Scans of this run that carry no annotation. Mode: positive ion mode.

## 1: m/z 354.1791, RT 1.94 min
mass;Rel. Int.
165.078;15
195.087;25
223.083;7
242.954;8
259.972;7
264.046;7
267.161;15
291.143;9
309.156;9
354.180;100

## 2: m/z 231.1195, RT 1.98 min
mass;Rel. Int.
86.094;8
107.083;6
126.056;6
176.922;7
188.886;8
189.976;7
191.026;9
198.108;7
211.157;7
231.120;100

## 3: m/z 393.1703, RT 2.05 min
mass;Rel. Int.
115.024;10
209.113;8
218.140;11
265.279;8
305.154;18
348.110;10
349.011;17
360.012;10
367.148;8
393.175;100

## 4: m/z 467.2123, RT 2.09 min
mass;Rel. Int.
262.160;10
284.094;7
303.097;6
305.159;7
306.157;9
392.151;7
445.080;10
464.194;7
465.137;100
467.208;70

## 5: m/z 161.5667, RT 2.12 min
mass;Rel. Int.
100.989;23
112.990;8
122.040;9
126.042;12
139.052;100
139.982;14
143.076;9
145.019;16
147.113;10
148.058;30

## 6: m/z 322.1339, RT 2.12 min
mass;Rel. Int.
233.077;4
262.133;4
263.057;3
278.095;4
298.920;4
302.928;4
313.107;4
319.136;10
320.140;100
322.136;21

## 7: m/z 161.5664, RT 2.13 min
mass;Rel. Int.
95.025;12
100.987;16
126.043;81
135.051;11
137.011;11
139.027;11
139.053;100
143.004;13
145.016;12
148.057;25

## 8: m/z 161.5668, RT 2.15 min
mass;Rel. Int.
100.988;17
114.960;9
126.044;29
139.052;100
140.054;16
145.020;27
146.020;10
147.020;10
148.057;24
152.063;9

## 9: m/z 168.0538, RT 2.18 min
mass;Rel. Int.
84.957;13
111.042;7
116.959;6
123.068;7
125.983;7
139.053;26
140.053;7
141.052;9
143.990;7
168.054;100

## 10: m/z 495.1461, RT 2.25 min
mass;Rel. Int.
120.081;12
179.049;10
239.163;8
244.816;9
292.106;14
294.888;11
380.038;10
380.739;8
391.185;8
495.152;100

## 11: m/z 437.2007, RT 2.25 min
mass;Rel. Int.
114.088;19
131.116;100
136.073;12
164.070;12
229.107;10
231.110;9
243.139;9
305.156;19
330.000;9
437.196;51

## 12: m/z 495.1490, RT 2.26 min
mass;Rel. Int.
240.112;5
249.027;5
252.915;6
356.091;5
375.201;10
376.204;8
391.162;5
447.964;7
474.871;6
495.148;100

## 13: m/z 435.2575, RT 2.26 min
mass;Rel. Int.
131.117;100
132.121;16
156.098;9
159.067;9
160.996;10
235.107;9
269.033;10
392.988;10
417.133;9
418.220;10

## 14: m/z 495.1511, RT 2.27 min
mass;Rel. Int.
142.936;7
205.080;4
258.001;4
355.140;5
362.209;4
424.789;6
452.444;4
461.059;5
481.048;5
495.151;100

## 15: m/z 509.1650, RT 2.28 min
mass;Rel. Int.
109.102;8
135.093;9
228.111;11
239.087;11
287.183;9
346.811;10
423.113;9
429.169;8
431.178;9
509.167;100

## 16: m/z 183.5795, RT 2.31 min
mass;Rel. Int.
97.969;19
100.988;10
119.000;8
126.044;17
139.050;37
141.955;10
145.016;21
148.058;18
161.066;100
163.027;13

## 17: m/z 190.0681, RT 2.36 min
mass;Rel. Int.
139.052;42
146.041;10
148.031;4
158.972;3
161.065;38
162.011;4
163.030;9
166.981;3
168.056;9
190.069;100

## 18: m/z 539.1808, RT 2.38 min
mass;Rel. Int.
151.121;8
183.094;8
261.876;9
284.966;8
375.212;7
419.221;14
430.102;8
452.103;7
507.937;9
539.175;100

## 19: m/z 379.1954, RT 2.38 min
mass;Rel. Int.
319.136;21
377.141;100
379.198;5

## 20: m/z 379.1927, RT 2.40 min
mass;Rel. Int.
154.966;4
163.074;4
182.084;5
190.009;5
228.215;5
286.090;5
319.136;12
377.140;100
377.180;11
379.197;35

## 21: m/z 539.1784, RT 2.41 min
mass;Rel. Int.
198.990;7
200.990;7
243.091;8
338.105;8
419.225;19
439.248;9
537.155;7
537.208;8
537.249;12
539.173;100

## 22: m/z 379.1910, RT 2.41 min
mass;Rel. Int.
204.111;10
282.034;10
319.140;20
333.013;12
342.076;10
343.134;9
355.100;10
359.141;11
377.147;30
379.193;100

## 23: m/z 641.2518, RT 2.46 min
mass;Rel. Int.
89.059;18
133.086;24
156.011;9
177.112;6
271.034;10
371.228;100
372.231;17

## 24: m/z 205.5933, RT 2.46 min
mass;Rel. Int.
100.989;8
126.042;10
139.050;27
145.016;30
161.064;54
163.028;18
174.072;7
181.038;9
183.078;100
189.045;40

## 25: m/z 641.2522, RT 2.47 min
mass;Rel. Int.
89.058;13
133.085;21
156.011;11
177.112;11
221.139;3
271.032;13
371.227;100
372.231;19
373.232;3

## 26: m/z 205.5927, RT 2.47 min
mass;Rel. Int.
117.038;5
119.002;5
135.048;6
139.052;27
145.017;27
148.059;5
161.064;76
163.029;7
183.078;100
189.043;28

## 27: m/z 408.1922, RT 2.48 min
mass;Rel. Int.
349.183;51
350.186;10
408.193;100

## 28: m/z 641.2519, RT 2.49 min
mass;Rel. Int.
89.059;6
133.084;16
156.011;7
177.113;13
271.029;7
371.227;100
372.233;17

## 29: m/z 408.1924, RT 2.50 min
mass;Rel. Int.
349.183;52
350.189;9
351.190;3
408.192;100

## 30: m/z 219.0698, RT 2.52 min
mass;Rel. Int.
117.019;6
139.052;11
146.042;6
151.032;6
161.067;10
167.027;6
168.052;9
181.062;11
190.068;26
219.071;100

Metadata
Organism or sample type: Homo sapiens
Acquired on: maXis
Study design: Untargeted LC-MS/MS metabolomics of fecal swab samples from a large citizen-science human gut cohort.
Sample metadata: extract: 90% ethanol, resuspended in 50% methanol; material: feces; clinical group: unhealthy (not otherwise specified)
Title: AmericanGut3K dataset
Keywords: Fecal
